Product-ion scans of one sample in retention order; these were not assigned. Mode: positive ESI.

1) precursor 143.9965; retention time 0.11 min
m/z	abundance %
83.9298	2
84.9374	5
84.9597	100
97.0075	10
102.9483	8
102.9700	21
120.0234	37
120.9806	5
121.9656	5
122.0189	41

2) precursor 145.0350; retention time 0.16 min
m/z	abundance %
84.9596	22
97.0075	7
102.9700	3
103.9554	2
104.0087	3
121.9658	12
122.0190	100
126.9553	2

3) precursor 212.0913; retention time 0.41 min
m/z	abundance %
55.0546	33
59.0494	2
70.0653	23
82.0652	3
83.0490	14
84.0808	8
87.0439	14
101.0595	57
102.0630	2
109.0760	9
110.0713	2
111.0550	2
112.0390	95
116.0704	7
124.0866	10
126.0548	11
152.0701	6
166.0853	6
166.0973	11
168.0664	4
188.9245	7
193.9296	11
194.0800	8
194.0956	11
194.1174	2
195.1104	3
195.1242	6
212.0895	100

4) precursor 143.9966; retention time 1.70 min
m/z	abundance %
78.9972	2
84.9596	100
97.0074	15
102.0129	5
102.9700	19
120.0233	37
120.9805	5
121.9659	6
122.0189	47

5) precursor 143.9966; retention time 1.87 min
m/z	abundance %
84.9596	100
97.0073	15
102.0128	6
102.9701	16
120.0233	44
120.9811	4
121.9657	10
122.0189	45

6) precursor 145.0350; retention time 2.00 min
m/z	abundance %
62.9293	2
84.9597	16
97.0076	10
121.9659	19
122.0190	100

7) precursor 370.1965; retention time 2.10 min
m/z	abundance %
110.0711	26
216.2412	7
239.7638	8
324.1916	46
370.1960	100

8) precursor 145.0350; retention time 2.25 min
m/z	abundance %
62.9294	5
84.9598	11
97.0075	8
118.0645	2
121.9659	19
122.0189	100

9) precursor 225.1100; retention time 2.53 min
m/z	abundance %
126.0543	8
131.0490	6
173.1541	4
225.1096	100

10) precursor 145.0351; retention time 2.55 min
m/z	abundance %
62.9293	6
84.9596	13
97.0075	8
104.0085	2
121.9659	25
122.0189	100

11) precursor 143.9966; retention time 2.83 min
m/z	abundance %
62.9293	6
78.9970	8
79.0177	3
84.9596	100
97.0075	24
102.0129	6
102.9699	17
103.9556	3
104.0085	2
120.0233	72
120.9649	3
120.9806	2
121.0266	3
121.9660	37
122.0190	80

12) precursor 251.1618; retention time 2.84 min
m/z	abundance %
60.0343	4
82.0642	4
95.0497	5
150.1273	19
251.1602	100

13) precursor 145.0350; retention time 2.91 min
m/z	abundance %
62.9294	6
84.9596	10
97.0073	6
103.9554	3
104.0081	3
121.9659	32
122.0189	100

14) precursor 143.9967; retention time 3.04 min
m/z	abundance %
56.9654	3
60.9581	7
60.9870	3
62.9295	7
71.9523	2
78.9974	9
79.0182	2
84.9596	100
97.0074	27
98.0966	3
102.0132	8
102.9700	15
103.0542	9
103.9557	4
104.0086	3
120.0233	85
120.9811	3
121.0273	3
121.9659	39
122.0190	97

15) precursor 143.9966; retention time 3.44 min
m/z	abundance %
56.9652	2
60.9579	4
60.9868	2
62.9293	9
78.9972	7
79.0177	2
84.9597	99
97.0075	28
102.0129	9
102.9699	17
103.9555	2
120.0234	70
120.9803	3
121.0272	2
121.9659	52
122.0190	100
128.0618	3

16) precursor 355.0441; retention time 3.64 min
m/z	abundance %
100.0072	6
152.8386	6
171.1421	6
184.9501	7
355.0439	100

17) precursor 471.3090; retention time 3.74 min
m/z	abundance %
51.9777	4
73.9230	6
75.9483	5
103.1175	5
105.9358	6
107.0850	6
126.9153	5
138.8771	5
152.0767	6
180.1015	100
207.9699	7
213.1641	6
280.8046	6
303.1682	25
332.9676	6
347.1591	22
399.4302	6
442.4395	6
462.5305	6
471.3075	7

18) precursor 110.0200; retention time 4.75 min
m/z	abundance %
67.0544	10
72.9373	3
77.9988	10
81.0697	3
87.0039	100
88.0044	3
96.0090	8

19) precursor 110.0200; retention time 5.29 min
m/z	abundance %
67.0544	6
72.9370	4
77.9987	12
87.0039	100
90.9474	2
96.0091	12
97.0090	2

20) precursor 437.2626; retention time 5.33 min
m/z	abundance %
170.8584	4
175.1291	4
324.9818	5
400.9779	5
437.2613	100

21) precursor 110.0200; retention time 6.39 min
m/z	abundance %
67.0545	5
69.0450	3
72.9372	4
77.9987	12
87.0039	100
88.0042	3
90.9476	3
96.0091	9

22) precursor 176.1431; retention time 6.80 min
m/z	abundance %
134.0959	21
176.1429	100

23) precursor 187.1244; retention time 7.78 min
m/z	abundance %
51.0158	2
83.0856	5
84.0695	3
88.0214	30
107.8894	2
122.9644	14
145.9801	3
150.1510	3
187.1226	100

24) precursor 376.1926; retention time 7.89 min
m/z	abundance %
72.9370	3
79.9561	3
98.0275	3
112.1103	3
333.1487	23
335.1665	100
336.1711	17

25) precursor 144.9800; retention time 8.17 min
m/z	abundance %
62.9294	21
103.9553	14
121.9660	100
144.9820	5

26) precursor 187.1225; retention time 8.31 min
m/z	abundance %
83.0850	3
88.0215	19
122.9644	8
127.8721	2
145.9805	5
174.9109	2
187.1224	100

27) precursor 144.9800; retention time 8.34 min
m/z	abundance %
62.9294	19
103.9554	12
121.9659	100
144.9819	4

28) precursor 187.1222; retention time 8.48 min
m/z	abundance %
82.1098	2
83.0852	2
88.0216	22
122.9645	17
145.9804	2
187.1222	100

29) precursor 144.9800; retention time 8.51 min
m/z	abundance %
62.9293	20
103.9553	13
121.9658	100
144.9819	4

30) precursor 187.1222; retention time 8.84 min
m/z	abundance %
70.8997	1
83.0851	3
88.0215	18
113.8878	1
121.8533	1
122.9643	14
127.9976	2
145.9805	2
154.9539	2
187.1223	100

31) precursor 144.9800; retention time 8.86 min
m/z	abundance %
62.9293	21
103.9553	13
121.9659	100
144.9821	4

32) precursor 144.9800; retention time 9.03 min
m/z	abundance %
62.9293	18
103.9553	13
121.9659	100
144.9820	5

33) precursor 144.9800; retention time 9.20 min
m/z	abundance %
62.9293	19
103.9553	12
120.9647	2
121.9659	100
144.9820	5

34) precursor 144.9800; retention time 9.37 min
m/z	abundance %
62.9293	21
103.9553	16
121.9659	100
144.9819	4

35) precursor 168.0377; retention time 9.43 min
m/z	abundance %
59.0606	5
62.9254	4
84.9457	9
86.9410	8
102.9561	28
104.9518	10
116.9718	19
117.9597	8
118.9672	5
121.9502	5
125.0822	26
125.9721	27
126.0659	61
126.0763	10
126.9553	5
127.0492	7
127.9670	8
140.0815	5
150.0658	100

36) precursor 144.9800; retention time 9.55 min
m/z	abundance %
62.9293	19
103.9554	11
120.9650	4
121.9659	100
144.9816	4

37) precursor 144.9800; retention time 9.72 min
m/z	abundance %
62.9293	21
103.9553	12
120.9646	4
121.9659	100
144.9821	5

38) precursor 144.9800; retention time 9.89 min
m/z	abundance %
62.9293	24
103.9553	16
121.9659	100
144.9820	4

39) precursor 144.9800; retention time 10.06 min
m/z	abundance %
62.9293	22
103.9552	13
121.9659	100
144.9819	5

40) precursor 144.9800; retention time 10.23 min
m/z	abundance %
62.9293	17
103.9554	11
121.9659	100
144.9818	6

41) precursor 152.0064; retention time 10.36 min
m/z	abundance %
58.9450	6
61.9588	7
68.0496	7
88.0041	100
89.0024	15
97.0097	18
135.0547	10

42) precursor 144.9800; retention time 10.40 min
m/z	abundance %
62.9294	16
103.9555	13
121.9659	100
144.9821	2

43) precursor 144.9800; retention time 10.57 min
m/z	abundance %
62.9293	18
103.9553	12
121.9659	100
144.9820	4

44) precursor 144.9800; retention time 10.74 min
m/z	abundance %
62.9293	18
103.9554	13
121.9659	100
144.9823	3

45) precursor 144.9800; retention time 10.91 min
m/z	abundance %
62.9293	17
103.9554	13
121.9659	100
144.9819	2

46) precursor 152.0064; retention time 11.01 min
m/z	abundance %
78.8954	10
88.0041	100
89.0018	11
97.0094	35
111.0202	15
115.9646	12
116.9718	10
133.9754	12

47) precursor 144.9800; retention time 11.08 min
m/z	abundance %
62.9293	19
103.9553	15
121.9659	100

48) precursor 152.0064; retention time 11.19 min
m/z	abundance %
88.0042	100
97.0094	24
118.9759	9

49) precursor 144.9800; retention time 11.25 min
m/z	abundance %
62.9293	15
103.9552	16
121.9658	100

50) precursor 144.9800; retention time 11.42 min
m/z	abundance %
62.9294	21
103.9552	17
121.9659	100
144.9818	3

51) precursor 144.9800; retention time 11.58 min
m/z	abundance %
62.9293	21
103.9554	15
120.9650	2
121.9658	100
144.9825	3

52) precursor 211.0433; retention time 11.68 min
m/z	abundance %
82.0267	9
106.0476	5
119.9575	9
125.0687	9
128.9507	11
150.0649	7
151.0115	12
151.0480	35
152.0063	100
168.0770	33

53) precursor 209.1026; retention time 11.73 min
m/z	abundance %
109.0761	4
110.0597	5
117.9590	53
118.9670	4
124.9395	3
125.0694	5
125.0818	18
126.0661	16
135.9698	16
149.0706	13
149.0820	3
150.0658	68
150.1018	26
151.0489	8
162.1543	3
166.0969	31
167.0923	100
168.0763	70
180.1125	3
185.9963	3
191.0933	4
192.0776	3
192.1130	23
209.1046	55

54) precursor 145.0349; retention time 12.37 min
m/z	abundance %
62.9293	5
84.9596	12
97.0074	8
103.9554	2
104.0086	3
121.9658	20
122.0189	100
126.9548	5

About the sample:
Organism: Rattus norvegicus
Mass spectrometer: Q Exactive
Preparation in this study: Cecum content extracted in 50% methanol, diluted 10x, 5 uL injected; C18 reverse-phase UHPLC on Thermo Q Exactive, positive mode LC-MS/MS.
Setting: site MI
Method: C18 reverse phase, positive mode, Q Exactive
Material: cecum
Extract: 50% MeOH
Data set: CMI - SEED - Cecum Metabolomics
Accession: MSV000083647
